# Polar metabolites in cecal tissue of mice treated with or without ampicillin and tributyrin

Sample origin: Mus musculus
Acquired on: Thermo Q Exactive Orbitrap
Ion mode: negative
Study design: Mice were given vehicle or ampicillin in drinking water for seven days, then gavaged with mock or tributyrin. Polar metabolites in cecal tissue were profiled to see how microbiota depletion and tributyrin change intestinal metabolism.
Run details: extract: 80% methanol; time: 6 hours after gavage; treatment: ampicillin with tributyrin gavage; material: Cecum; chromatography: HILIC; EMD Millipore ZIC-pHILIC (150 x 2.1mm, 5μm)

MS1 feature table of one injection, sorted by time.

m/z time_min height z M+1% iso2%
288.053 14.77 1.2e5 - - -
303.062 14.77 1.0e5 - - -
383.052 14.77 8.7e4 - - -
105.032 14.77 7.3e4 - - -
196.029 14.77 6.0e4 - - -
693.119 14.78 4.4e5 1 25 7
718.218 14.78 3.0e5 1 27 9
483.043 14.78 1.9e5 1 21 -
482.047 14.78 9.7e4 - - -
640.163 14.78 9.6e4 1 20 -
762.209 14.78 7.8e4 1 37 -
688.173 14.78 7.2e4 1 26 -
473.151 14.78 6.2e4 - - -
367.052 14.80 3.2e5 - - -
390.081 14.80 1.6e5 - - -
273.042 14.80 7.7e4 - - -
850.226 14.81 2.2e5 1 32 10
838.135 14.81 1.7e5 1 33 10
59.014 14.83 3.7e5 - - -
249.055 14.83 1.1e5 - - -
376.041 14.83 8.9e4 - - -
88.988 14.83 8.3e4 - - -
563.087 14.84 1.4e5 1 21 -
530.074 14.84 1.2e5 1 15 5
441.142 14.84 8.8e4 - - -
82.041 14.87 3.2e5 - - -
391.033 14.87 7.4e4 - - -
521.133 14.87 3.0e5 1 18 4
679.195 14.87 1.2e5 1 28 8
591.178 14.87 8.5e4 1 28 -
632.205 14.87 8.1e4 - - -
562.091 14.87 7.2e4 - - -
71.014 14.90 5.7e5 - - -
219.015 14.90 5.7e5 1 9 -
142.999 14.90 5.5e5 1 5 -
102.020 14.90 2.4e5 - - -
113.024 14.90 2.0e5 - - -
393.048 14.90 2.0e5 - - -
374.041 14.90 1.9e5 - - -
385.062 14.90 1.8e5 - - -
342.087 14.90 1.1e5 - - -
174.949 14.90 9.4e4 - - -
357.027 14.90 9.4e4 - - -
365.036 14.90 8.9e4 - - -
543.061 14.90 2.1e5 1 23 -
529.119 14.90 1.2e5 1 19 8
687.181 14.90 9.5e4 - - -
675.123 14.90 6.6e4 1 20 -
200.025 14.93 5.6e5 - - -
351.057 14.93 4.3e5 1 15 -
190.036 14.93 4.2e5 - - -
112.988 14.93 3.9e5 - - -
84.009 14.93 3.4e5 - - -
72.994 14.93 3.0e5 - - -
389.073 14.93 2.2e5 - - -
229.016 14.93 1.6e5 - - -
392.052 14.93 5.7e4 - - -
573.091 14.93 5.2e5 1 24 7
463.017 14.93 2.4e5 1 18 4
572.095 14.93 1.3e5 - - -
462.021 14.93 1.2e5 - - -
565.106 14.93 5.9e4 1 21 -
128.010 14.96 4.9e5 - - -
74.025 14.96 3.9e5 - - -
278.999 14.96 2.5e5 - - -
245.028 14.96 7.8e4 - - -
278.002 14.96 6.1e4 - - -
490.095 14.96 5.6e5 1 20 3
489.099 14.96 1.4e5 - - -
651.117 14.96 1.1e5 1 26 -
165.078 14.99 2.4e5 - - -
103.004 14.99 1.5e5 - - -
377.053 14.99 1.4e5 - - -
127.004 14.99 8.1e4 - - -
143.046 14.99 7.7e4 - - -
262.087 14.99 7.7e4 - - -
171.078 14.99 6.8e4 - - -
328.058 14.99 6.7e4 - - -
56.749 14.99 6.7e4 - - -
127.051 14.99 5.8e4 - - -
244.032 14.99 5.6e4 - - -
635.145 14.99 2.7e5 1 22 8
482.109 14.99 8.4e4 1 17 -
272.089 15.02 3.7e5 - - -
254.078 15.02 6.4e4 - - -
193.035 15.05 5.2e5 1 7 -
288.066 15.05 2.6e5 - - -
239.077 15.05 2.3e5 - - -
274.105 15.05 9.2e4 - - -
510.121 15.06 1.1e5 - - -
447.076 15.06 9.4e4 1 17 -
481.101 15.06 7.4e4 - - -
191.056 15.08 1.8e5 - - -
421.079 15.08 1.6e5 - - -
324.093 15.08 1.2e5 - - -
299.025 15.08 1.1e5 - - -
307.114 15.08 7.0e4 - - -
796.227 15.09 4.1e5 1 30 14
810.246 15.09 2.4e5 1 35 13
451.090 15.09 1.6e5 1 15 -
443.122 15.09 1.1e5 1 13 -
665.175 15.09 5.8e4 1 24 -
399.095 15.11 4.4e5 1 14 -
398.099 15.11 1.3e5 - - -
220.051 15.11 5.7e4 - - -
489.143 15.12 2.4e5 1 18 4
523.154 15.12 7.7e4 - - -
122.985 15.14 9.7e4 - - -
440.110 15.15 2.4e5 - - -
575.164 15.15 6.8e4 1 25 -
732.234 15.15 6.6e4 1 26 -
480.184 15.15 5.8e4 1 22 -
74.025 15.17 2.1e5 - - -
259.057 15.17 1.1e5 - - -
471.116 15.18 2.9e5 1 17 -
506.089 15.18 9.2e4 1 18 -
444.138 15.18 7.5e4 1 16 -
470.120 15.18 7.3e4 - - -
439.091 15.18 6.6e4 - - -
582.142 15.18 6.5e4 1 21 -
593.144 15.18 6.0e4 - - -
88.988 15.21 1.1e5 - - -
337.078 15.21 8.4e4 - - -
544.157 15.21 2.0e5 - - -
525.126 15.21 1.5e5 - - -
498.104 15.21 1.2e5 1 19 -
446.076 15.21 1.1e5 - - -
230.068 15.24 6.3e4 - - -
288.054 15.24 6.1e4 - - -
196.000 15.24 5.6e4 - - -
466.101 15.24 4.9e5 1 23 7
465.105 15.24 1.3e5 - - -
513.127 15.24 1.1e5 1 14 -
467.085 15.24 6.8e4 1 18 -
341.109 15.27 5.8e5 1 14 -
73.030 15.27 1.8e5 - - -
387.115 15.27 1.4e5 - - -
139.004 15.27 9.6e4 - - -
219.051 15.27 7.1e4 - - -
577.127 15.27 1.6e5 1 26 -
569.220 15.27 5.7e4 1 25 -
158.046 15.30 5.1e5 - - -
231.062 15.30 4.5e5 1 11 -
96.046 15.30 3.9e5 - - -
202.036 15.30 3.5e5 - - -
304.115 15.30 3.3e5 1 13 -
218.067 15.30 3.2e5 1 9 -
286.060 15.30 3.1e5 - - -
236.023 15.30 2.2e5 - - -
225.007 15.30 1.8e5 - - -
275.089 15.30 1.8e5 - - -
145.988 15.30 1.8e5 - - -
142.015 15.30 1.3e5 - - -
329.112 15.30 1.1e5 - - -
258.038 15.30 9.5e4 - - -
214.033 15.30 7.6e4 - - -
129.056 15.30 7.5e4 - - -
232.083 15.30 7.3e4 - - -
152.002 15.30 6.5e4 - - -
182.994 15.30 6.5e4 - - -
162.049 15.30 6.0e4 - - -
125.900 15.30 5.7e4 - - -
587.164 15.30 3.7e5 1 25 6
462.070 15.30 2.7e5 1 22 -
541.122 15.30 2.3e5 1 21 -
453.104 15.30 1.9e5 1 13 -
496.148 15.30 1.4e5 1 18 9
604.175 15.30 1.4e5 - - -
612.160 15.30 1.2e5 - - -
559.132 15.30 1.0e5 1 25 -
461.074 15.30 7.4e4 - - -
480.081 15.30 6.6e4 - - -
671.229 15.30 6.5e4 1 26 -
147.043 15.33 4.1e5 - - -
247.094 15.33 1.4e5 - - -
334.126 15.33 8.7e4 - - -
221.067 15.33 7.6e4 - - -
100.041 15.33 6.7e4 - - -
99.045 15.33 6.2e4 - - -
508.112 15.33 3.9e5 1 21 -
509.040 15.33 2.8e5 1 23 -
507.115 15.33 9.7e4 - - -
586.167 15.33 9.2e4 - - -
59.014 15.36 2.4e5 - - -
383.100 15.36 2.4e5 - - -
146.103 15.36 1.7e5 - - -
145.051 15.36 1.4e5 - - -
170.046 15.36 1.2e5 - - -
413.081 15.36 1.0e5 - - -
193.024 15.36 6.4e4 - - -
85.030 15.39 5.7e5 - - -
379.069 15.39 4.5e5 1 13 -
106.041 15.39 3.0e5 - - -
72.994 15.39 2.8e5 - - -
119.035 15.39 2.2e5 - - -
83.014 15.39 1.9e5 - - -
131.035 15.39 1.5e5 - - -
315.081 15.39 1.5e5 - - -
246.008 15.39 1.2e5 - - -
194.997 15.39 1.2e5 - - -
185.057 15.39 1.1e5 - - -
203.067 15.39 8.1e4 - - -
67.019 15.39 7.2e4 - - -
450.107 15.40 1.5e5 1 32 -
471.079 15.40 6.1e4 1 20 -
57.034 15.42 4.7e5 - - -
359.062 15.42 4.1e5 1 19 -
367.105 15.42 3.2e5 1 15 -
397.079 15.42 2.8e5 - - -
303.018 15.42 2.5e5 - - -
205.052 15.42 1.8e5 - - -
245.012 15.42 1.2e5 - - -
366.109 15.42 9.4e4 - - -
395.100 15.42 9.0e4 - - -
283.030 15.42 8.7e4 - - -
396.083 15.42 8.3e4 - - -
260.089 15.42 7.6e4 - - -
272.054 15.42 7.5e4 - - -
555.155 15.43 2.4e5 1 22 18
554.156 15.43 1.7e5 - - -
833.282 15.43 1.3e5 1 30 -
543.117 15.43 1.3e5 1 23 -
774.216 15.43 6.0e4 1 49 -
204.051 15.45 3.5e5 - - -
425.111 15.45 2.1e5 1 15 -
103.999 15.45 2.0e5 - - -
378.073 15.45 1.3e5 - - -
241.047 15.45 1.3e5 - - -
245.034 15.45 1.1e5 - - -
355.067 15.45 1.1e5 - - -
321.073 15.45 8.7e4 - - -
424.115 15.45 6.8e4 - - -
144.067 15.45 5.9e4 - - -
766.227 15.46 5.4e5 1 30 -
547.112 15.46 4.8e5 1 26 -
615.155 15.46 2.1e5 1 23 -
672.198 15.46 1.6e5 1 27 7
546.115 15.46 1.5e5 - - -
515.143 15.46 1.4e5 1 22 -
468.130 15.46 1.4e5 1 23 -
707.207 15.46 1.2e5 1 33 -
624.146 15.46 1.1e5 1 28 -
463.036 15.46 9.2e4 - - -
455.121 15.46 8.9e4 1 16 -
688.171 15.46 6.4e4 1 24 -
133.034 15.48 4.6e5 - - -
691.212 15.49 5.6e5 1 30 8
605.175 15.49 2.0e5 1 25 6
690.215 15.49 1.6e5 - - -
832.228 15.49 9.4e4 1 33 -
732.234 15.49 6.3e4 - - -
71.014 15.51 3.8e5 - - -
308.099 15.51 2.3e5 - - -
59.014 15.51 2.0e5 - - -
60.009 15.51 1.2e5 - - -
215.033 15.51 8.6e4 - - -
213.017 15.51 7.6e4 - - -
810.247 15.52 2.7e5 1 36 -
703.176 15.52 2.4e5 - - -
771.242 15.52 1.7e5 1 31 13
664.232 15.52 1.1e5 1 21 -
748.220 15.52 1.1e5 - - -
629.181 15.52 1.0e5 1 35 -
474.147 15.52 7.5e4 - - -
702.178 15.52 7.3e4 - - -
160.062 15.54 5.7e5 1 9 -
200.057 15.54 1.6e5 - - -
181.014 15.54 6.4e4 - - -
749.217 15.55 4.8e5 1 32 9
528.162 15.55 2.4e5 - - -
721.186 15.55 1.7e5 - - -
539.139 15.55 1.7e5 - - -
601.119 15.55 9.9e4 1 25 -
699.221 15.55 9.2e4 1 24 -
617.156 15.55 8.1e4 1 36 -
446.098 15.55 6.1e4 1 21 -
541.138 15.55 5.9e4 1 45 -
812.270 15.55 5.8e4 - - -
264.073 15.57 1.3e5 - - -
131.981 15.57 6.5e4 - - -
124.040 15.57 6.3e4 - - -
189.040 15.57 6.0e4 - - -
713.200 15.58 4.5e5 1 28 9
628.177 15.58 4.2e5 - - -
605.117 15.58 1.9e5 1 22 -
607.136 15.58 1.2e5 - - -
768.239 15.58 1.1e5 1 34 -
601.142 15.58 9.2e4 - - -
704.178 15.58 8.2e4 1 42 -
819.267 15.58 6.4e4 - - -
459.174 15.58 6.1e4 1 23 -
124.007 15.60 2.8e5 - - -
317.055 15.60 2.7e5 - - -
105.019 15.60 1.7e5 - - -
327.093 15.60 1.4e5 - - -
382.102 15.60 1.0e5 - - -
294.083 15.60 8.8e4 - - -
92.026 15.60 8.5e4 - - -
136.052 15.60 8.4e4 - - -
243.099 15.60 7.7e4 - - -
133.052 15.60 6.4e4 - - -
309.063 15.60 5.9e4 - - -
90.010 15.60 5.8e4 - - -
641.210 15.60 2.3e5 1 21 -
573.148 15.60 2.0e5 1 23 -
658.182 15.60 1.2e5 1 42 13
821.226 15.60 9.0e4 1 36 -
471.116 15.60 7.1e4 - - -
506.169 15.60 7.1e4 - - -
445.080 15.60 6.1e4 - - -
557.081 15.60 6.0e4 - - -
774.188 15.60 5.8e4 1 43 23
133.027 15.63 1.2e5 - - -
290.099 15.63 1.2e5 - - -
287.050 15.63 6.7e4 - - -
213.052 15.63 6.0e4 - - -
132.080 15.63 5.9e4 - - -
517.178 15.63 3.8e5 1 23 -
487.100 15.63 3.2e5 1 18 -
777.177 15.63 2.2e5 1 30 10
605.194 15.63 1.1e5 1 30 -
831.263 15.63 8.5e4 - - -
572.152 15.63 6.1e4 - - -
130.051 15.66 4.1e5 - - -
193.050 15.66 2.0e5 1 10 -
58.029 15.66 6.1e4 - - -
777.209 15.66 2.6e5 1 26 -
678.211 15.66 2.5e5 1 31 -
804.219 15.66 1.5e5 1 33 -
620.138 15.66 1.2e5 - - -
476.085 15.66 7.6e4 1 22 -
798.253 15.66 7.0e4 1 37 20
114.020 15.69 4.4e5 - - -
273.038 15.69 3.1e5 1 10 -
226.035 15.69 2.1e5 - - -
217.035 15.69 1.9e5 - - -
99.020 15.69 6.9e4 - - -
592.156 15.69 1.3e5 - - -
494.096 15.69 8.2e4 - - -
177.040 15.72 2.6e5 - - -
156.030 15.72 8.9e4 - - -
304.044 15.75 1.9e5 - - -
452.135 15.75 2.2e5 1 21 -
454.089 15.75 2.0e5 - - -
455.152 15.75 1.1e5 1 23 -
683.162 15.75 8.0e4 1 33 -
346.055 15.78 1.3e5 - - -
478.091 15.79 2.4e5 1 15 -
689.192 15.79 1.4e5 1 23 -
445.052 15.79 1.1e5 1 12 -
209.030 15.81 5.3e5 - - -
274.105 15.81 8.9e4 - - -
186.041 15.81 8.7e4 - - -
409.043 15.81 6.3e4 - - -
711.221 15.82 4.2e5 1 29 8
472.063 15.82 1.9e5 1 14 -
837.229 15.82 1.6e5 1 31 11
448.997 15.82 5.8e4 1 12 -
111.009 15.84 4.7e5 - - -
118.051 15.84 3.0e5 - - -
197.003 15.84 2.0e5 - - -
371.019 15.84 1.1e5 - - -
80.975 15.84 6.0e4 - - -
238.994 15.84 5.8e4 - - -
363.034 15.87 5.7e5 1 12 4
229.012 15.87 4.7e5 1 5 -
106.041 15.87 3.7e5 - - -
381.044 15.87 3.0e5 1 12 14
300.049 15.87 2.6e5 1 12 -
142.051 15.87 1.5e5 - - -
131.035 15.87 1.2e5 - - -
203.067 15.87 7.8e4 - - -
401.026 15.87 6.7e4 - - -
453.070 15.88 2.8e5 - - -
663.049 15.88 2.3e5 1 21 6
452.073 15.88 6.8e4 - - -
90.028 15.94 1.9e5 - - -
159.030 15.94 1.6e5 - - -
105.019 15.94 1.3e5 - - -
316.034 15.94 1.2e5 - - -
647.065 15.94 2.5e5 1 21 6
598.037 15.94 1.5e5 1 16 -
533.067 15.94 1.3e5 - - -
553.048 15.94 9.3e4 1 21 -
298.024 15.97 3.8e5 - - -
258.039 15.97 3.0e5 1 8 -
290.034 15.97 1.9e5 1 13 -
122.025 15.97 1.6e5 - - -
231.135 15.97 6.6e4 - - -
529.118 15.98 4.4e5 1 18 5
515.056 15.98 2.3e5 1 18 3
750.059 15.98 2.2e5 1 23 9
853.053 15.98 2.2e5 1 27 9
448.004 15.98 1.0e5 - - -
531.051 15.98 6.6e4 1 19 -
537.104 15.98 6.3e4 1 17 -
622.061 15.98 5.7e4 1 24 -
62.997 16.00 1.4e5 - - -
166.015 16.00 1.4e5 - - -
341.004 16.00 1.3e5 - - -
